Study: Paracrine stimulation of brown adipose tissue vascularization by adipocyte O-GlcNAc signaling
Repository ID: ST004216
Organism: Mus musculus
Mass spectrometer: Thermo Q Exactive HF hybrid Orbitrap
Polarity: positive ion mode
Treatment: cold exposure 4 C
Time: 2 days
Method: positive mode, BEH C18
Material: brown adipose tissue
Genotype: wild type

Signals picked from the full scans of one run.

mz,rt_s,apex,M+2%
425.769,772,1.0e6,-
286.883,772,7.5e5,-
237.013,772,6.3e5,-
210.978,772,5.9e5,-
202.971,772,5.5e5,-
426.767,772,4.4e5,-
254.857,772,4.1e5,-
421.273,772,4.0e5,-
288.879,772,4.0e5,-
427.766,772,3.9e5,-
195.000,772,3.4e5,-
204.970,772,3.4e5,-
174.976,772,4.5e6,76
158.963,772,4.2e6,-
96.963,772,3.7e6,-
143.951,772,3.0e6,-
181.979,772,2.5e6,60
160.960,772,2.4e6,63
105.963,772,2.4e6,-
184.979,772,1.9e6,-
152.951,772,1.8e6,-
98.960,772,1.8e6,77
107.960,772,1.4e6,-
167.964,772,1.1e6,-
185.975,772,1.1e6,-
109.959,772,9.3e5,-
168.948,772,7.6e5,-
169.960,772,6.6e5,-
506.361,772,5.0e5,-
240.881,772,4.7e5,-
146.949,772,4.6e5,-
296.874,772,4.5e5,-
171.959,772,4.4e5,-
170.944,772,4.2e5,-
196.976,772,4.0e5,-
294.877,772,3.8e5,-
339.183,772,3.7e5,-
118.086,773,5.1e6,-
153.070,773,3.6e6,-
121.044,773,2.0e6,-
135.023,773,1.9e6,-
238.884,773,7.9e5,-
192.993,773,7.4e5,-
270.910,773,3.7e5,-
121.008,773,2.8e6,-
153.034,773,1.0e6,-
522.284,773,9.9e5,-
280.618,773,8.9e5,-
135.957,773,4.4e5,-
570.283,773,4.1e5,-
292.618,773,3.8e5,-
181.029,773,3.6e5,-
91.039,774,1.4e6,-
111.023,774,4.7e5,-
151.055,774,3.9e5,-
144.957,774,3.7e5,-
224.128,774,3.6e5,-
107.028,774,3.0e6,-
99.512,774,1.5e6,-
93.013,775,1.7e6,-
100.510,775,6.0e5,-
74.953,776,8.3e5,-
157.978,776,3.7e5,-
121.966,776,5.2e5,-
116.964,776,4.8e5,-
139.953,776,4.8e5,-
148.954,776,4.4e5,-
113.964,777,3.7e6,-
102.948,777,2.4e6,-
135.982,777,1.3e6,-
148.002,777,1.1e6,-
103.956,777,1.1e6,-
128.987,777,8.4e5,-
213.959,777,8.3e5,-
122.930,777,5.8e5,-
117.992,777,4.2e5,-
131.951,778,5.0e6,-
182.024,778,4.7e6,-
117.971,778,2.9e6,-
136.990,778,1.5e6,-
122.974,778,6.3e5,-
102.968,778,6.3e5,-
151.001,778,6.1e5,-
150.998,778,4.4e5,-
185.974,778,3.4e5,-
90.948,778,3.0e6,-
119.951,778,2.9e6,-
158.998,778,1.4e6,-
105.971,778,1.2e6,-
72.937,778,1.0e6,-
166.013,778,8.2e5,-
177.009,778,8.0e5,-
252.974,778,5.2e5,-
231.970,778,3.3e5,-
89.940,779,1.2e6,-
71.929,779,3.3e5,-
294.920,779,1.6e6,-
281.912,779,4.5e5,-
153.992,779,3.9e5,-
161.982,780,2.9e6,-
173.029,780,1.8e6,-
196.003,780,1.7e6,-
133.966,781,1.7e6,-
118.943,781,2.5e6,-
159.013,782,1.3e6,-
164.977,782,1.1e6,-
117.935,782,7.7e5,-
105.935,782,1.9e6,-
129.955,782,3.9e5,-
163.981,782,3.5e5,-
179.992,783,4.3e5,-
91.956,784,6.1e5,-
280.904,784,3.3e5,-
147.966,785,6.0e5,-
170.982,790,6.2e5,-
131.951,792,4.1e6,-
143.959,793,1.4e6,-
128.951,803,3.5e6,-
143.959,803,1.2e6,-
191.972,804,1.3e6,-
114.972,805,1.8e6,-
128.951,805,3.6e6,-
143.959,805,1.2e6,-
113.964,807,2.7e6,-
177.956,810,1.1e6,-
143.959,810,1.1e6,-
135.946,813,4.7e5,-
163.941,813,5.9e5,-
143.959,814,1.1e6,-
98.984,816,1.2e6,-
143.959,816,1.1e6,-
113.964,816,2.9e6,-
130.967,816,4.0e5,-
128.951,819,3.9e6,-
143.959,819,1.1e6,-
158.962,819,1.9e6,-
128.951,821,4.3e6,-
113.964,822,3.0e6,-
158.962,823,1.9e6,-
130.967,826,4.2e5,-
128.951,829,4.6e6,-
113.964,829,3.0e6,-
114.972,829,2.2e6,-
143.959,829,1.1e6,-
126.972,829,1.3e6,-
130.966,829,4.5e5,-
190.988,830,1.5e6,-
142.967,830,1.4e6,-
128.951,831,4.3e6,-
170.982,831,1.1e6,-
128.951,835,4.2e6,-
128.951,837,4.4e6,-
182.985,837,1.5e6,-
143.959,837,1.1e6,-
113.964,841,2.8e6,-
113.964,843,2.9e6,-
118.086,843,2.6e6,-
128.951,845,3.9e6,-
143.959,845,1.1e6,-
190.988,845,1.4e6,-
142.967,845,1.4e6,-
128.951,846,4.1e6,-
113.964,848,2.8e6,-
84.960,848,1.6e6,-
143.959,849,1.2e6,-
182.986,852,1.4e6,-
163.977,854,4.9e6,-
149.961,854,2.9e6,-
113.964,854,2.8e6,-
84.960,854,1.6e6,-
128.951,854,4.1e6,-
190.988,855,1.4e6,-
163.977,856,4.7e6,-
118.086,856,2.6e6,-
114.972,866,2.0e6,-
113.964,868,2.6e6,-
143.959,873,1.1e6,-
118.086,873,2.6e6,-
128.951,876,3.8e6,-
84.960,877,1.7e6,-
84.960,882,1.8e6,-
113.964,885,2.5e6,-
158.962,885,1.3e6,-
143.959,885,1.0e6,-
161.970,885,6.9e5,-
128.951,886,3.9e6,-
84.960,886,1.8e6,-
130.967,887,3.4e5,-
184.986,891,1.2e6,-
190.988,894,1.4e6,-
